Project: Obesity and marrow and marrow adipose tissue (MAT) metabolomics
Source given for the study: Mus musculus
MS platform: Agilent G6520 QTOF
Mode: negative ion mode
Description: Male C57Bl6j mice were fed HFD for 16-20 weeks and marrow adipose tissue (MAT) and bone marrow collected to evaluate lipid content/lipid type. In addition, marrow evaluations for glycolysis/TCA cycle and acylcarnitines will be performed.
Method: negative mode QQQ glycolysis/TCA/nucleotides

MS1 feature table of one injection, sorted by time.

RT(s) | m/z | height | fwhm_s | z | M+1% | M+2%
1075 | 264.045 | 4.5e2 | 11 | - | - | -
1075 | 253.218 | 4.5e2 | 12 | - | - | -
1075 | 498.973 | 4.1e2 | 6 | - | - | -
1075 | 260.918 | 3.3e2 | 14 | - | - | -
1076 | 504.860 | 6.3e2 | 5 | - | - | -
1076 | 168.989 | 4.1e2 | 13 | - | - | -
1076 | 395.873 | 3.6e2 | 6 | - | - | -
1077 | 118.943 | 8.6e2 | 8 | - | - | -
1077 | 216.910 | 8.6e2 | 6 | - | - | -
1077 | 349.907 | 4.8e2 | 5 | - | - | -
1077 | 477.270 | 4.0e2 | 15 | - | - | -
1077 | 138.986 | 3.5e2 | 13 | - | - | -
1078 | 195.993 | 5.7e2 | 7 | - | - | -
1078 | 138.982 | 5.4e2 | 9 | - | - | -
1078 | 294.894 | 5.0e2 | 7 | - | - | -
1078 | 88.988 | 4.0e2 | 15 | - | - | -
1079 | 338.901 | 6.3e2 | 17 | - | - | -
1079 | 673.344 | 5.0e2 | 66 | - | - | -
1080 | 486.252 | 5.8e2 | 12 | - | - | -
1081 | 116.072 | 5.8e2 | 31 | - | - | -
1081 | 197.958 | 4.3e2 | 6 | - | - | -
1081 | 398.864 | 4.7e2 | 28 | - | - | -
1081 | 187.097 | 3.9e2 | 29 | - | - | -
1081 | 299.818 | 3.0e2 | 13 | - | - | -
1082 | 504.296 | 8.5e2 | 19 | - | - | -
1082 | 371.871 | 5.2e2 | 15 | - | - | -
1082 | 475.846 | 3.8e2 | 10 | - | - | -
1082 | 211.930 | 3.5e2 | 7 | - | - | -
1083 | 402.996 | 5.7e2 | 10 | - | - | -
1083 | 511.290 | 4.7e2 | 10 | - | - | -
1084 | 418.232 | 5.3e2 | 15 | - | - | -
1084 | 460.234 | 5.0e2 | 20 | - | - | -
1084 | 253.219 | 4.4e2 | 8 | - | - | -
1084 | 272.885 | 3.8e2 | 5 | - | - | -
1084 | 729.360 | 3.5e2 | 24 | - | - | -
1084 | 380.977 | 3.0e2 | 6 | - | - | -
1085 | 289.930 | 6.6e2 | 5 | - | - | -
1085 | 579.333 | 5.8e2 | 52 | - | - | -
1086 | 529.293 | 8.6e2 | 56 | - | - | -
1086 | 671.336 | 6.9e2 | 51 | - | - | -
1086 | 259.921 | 6.0e2 | 10 | - | - | -
1086 | 395.868 | 3.8e2 | 13 | - | - | -
1086 | 405.020 | 3.3e2 | 6 | - | - | -
1087 | 529.299 | 7.8e2 | 9 | - | - | -
1087 | 327.022 | 6.9e2 | 9 | - | - | -
1087 | 449.293 | 6.4e2 | 32 | - | - | -
1087 | 434.300 | 5.1e2 | 10 | - | - | -
1087 | 663.343 | 4.9e2 | 19 | - | - | -
1087 | 341.031 | 4.8e2 | 30 | - | - | -
1087 | 416.271 | 4.5e2 | 14 | - | - | -
1087 | 197.957 | 4.3e2 | 9 | - | - | -
1087 | 299.823 | 3.9e2 | 9 | - | - | -
1087 | 227.200 | 3.4e2 | 10 | - | - | -
1087 | 130.087 | 3.0e2 | 6 | - | - | -
1088 | 335.906 | 6.7e2 | 25 | - | - | -
1088 | 136.892 | 4.5e2 | 13 | - | - | -
1088 | 255.824 | 4.4e2 | 35 | - | - | -
1088 | 408.284 | 3.8e2 | 8 | - | - | -
1088 | 661.377 | 3.7e2 | 8 | - | - | -
1089 | 274.052 | 7.6e2 | 33 | - | - | -
1089 | 306.076 | 6.1e2 | 6 | - | - | -
1089 | 211.934 | 5.0e2 | 9 | - | - | -
1089 | 697.348 | 3.9e2 | 27 | - | - | -
1089 | 699.350 | 3.7e2 | 6 | - | - | -
1090 | 176.046 | 6.1e2 | 51 | - | - | -
1090 | 477.264 | 5.1e2 | 35 | - | - | -
1090 | 372.871 | 4.8e2 | 21 | - | - | -
1090 | 506.297 | 3.7e2 | 9 | - | - | -
1090 | 617.349 | 3.4e2 | 11 | - | - | -
1091 | 316.066 | 3.8e2 | 7 | - | - | -
1091 | 456.834 | 3.7e2 | 9 | - | - | -
1091 | 415.183 | 3.5e2 | 6 | - | - | -
1092 | 297.823 | 7.0e2 | 26 | - | - | -
1092 | 532.316 | 6.2e2 | 18 | - | - | -
1092 | 253.216 | 4.7e2 | 18 | - | - | -
1092 | 257.819 | 4.0e2 | 10 | - | - | -
1093 | 517.284 | 8.0e2 | 19 | - | - | -
1093 | 473.267 | 7.9e2 | 23 | - | - | -
1093 | 446.238 | 7.2e2 | 24 | - | - | -
1093 | 315.044 | 2.9e2 | 9 | - | - | -
1094 | 294.890 | 8.4e2 | 27 | - | - | -
1094 | 419.216 | 5.6e2 | 31 | - | - | -
1094 | 398.867 | 4.2e2 | 13 | - | - | -
1094 | 544.308 | 3.8e2 | 13 | - | - | -
1094 | 519.283 | 3.7e2 | 7 | - | - | -
1094 | 332.918 | 3.2e2 | 5 | - | - | -
1095 | 253.022 | 6.1e2 | 14 | - | - | -
1095 | 534.810 | 5.7e2 | 63 | - | - | -
1095 | 347.087 | 4.9e2 | 7 | - | - | -
1095 | 170.835 | 3.0e2 | 10 | - | - | -
1096 | 490.279 | 7.5e2 | 23 | - | - | -
1096 | 727.361 | 4.4e2 | 66 | - | - | -
1097 | 491.271 | 6.6e2 | 20 | - | - | -
1097 | 171.138 | 3.4e2 | 7 | - | - | -
1098 | 472.254 | 5.6e2 | 11 | - | - | -
1099 | 345.091 | 8.6e2 | 42 | - | - | -
1099 | 418.228 | 6.4e2 | 33 | - | - | -
1099 | 434.291 | 5.2e2 | 16 | - | - | -
1099 | 130.087 | 4.6e2 | 11 | - | - | -
1099 | 188.982 | 4.2e2 | 11 | - | - | -
